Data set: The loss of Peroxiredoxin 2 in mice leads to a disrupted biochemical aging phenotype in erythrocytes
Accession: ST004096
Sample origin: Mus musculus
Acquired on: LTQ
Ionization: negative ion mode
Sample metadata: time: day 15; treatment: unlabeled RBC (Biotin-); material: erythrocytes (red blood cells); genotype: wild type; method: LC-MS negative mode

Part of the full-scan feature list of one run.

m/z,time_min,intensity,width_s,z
405.4,4.64,3.4e3,1,-
246.2,4.64,2.0e3,7,-
415.0,4.64,1.5e3,9,-
536.6,4.64,1.1e3,2,-
584.6,4.64,9.5e2,3,-
483.5,4.64,9.5e2,6,-
859.0,4.65,3.8e3,3,1
502.5,4.65,2.6e3,8,1
327.4,4.65,2.2e3,2,-
321.4,4.65,2.0e3,3,-
395.9,4.65,1.6e3,5,-
420.6,4.65,9.9e2,4,-
659.0,4.65,9.8e2,2,-
482.2,4.65,9.6e2,4,-
431.6,4.65,9.5e2,2,-
376.9,4.65,7.1e3,2,1
328.8,4.65,6.2e3,3,-
587.0,4.65,4.2e3,3,1
461.2,4.65,2.1e3,3,-
566.4,4.65,1.9e3,3,1
480.3,4.65,1.4e3,14,-
492.8,4.65,1.3e3,2,-
472.7,4.65,1.3e3,7,-
694.4,4.65,1.2e3,3,-
543.5,4.65,1.2e3,9,-
481.0,4.65,1.2e3,8,-
594.2,4.65,1.0e3,4,-
329.2,4.66,5.4e3,2,-
265.3,4.66,3.1e3,5,-
474.8,4.66,1.9e3,4,-
416.5,4.66,1.6e3,8,-
386.7,4.66,1.5e3,5,-
337.0,4.66,1.3e3,3,-
522.7,4.66,1.2e3,5,-
457.6,4.66,9.9e2,3,-
354.1,4.66,9.8e2,2,-
510.0,4.66,9.3e2,5,-
499.9,4.66,9.1e2,2,-
266.4,4.67,6.8e3,3,-
460.5,4.67,2.4e3,4,-
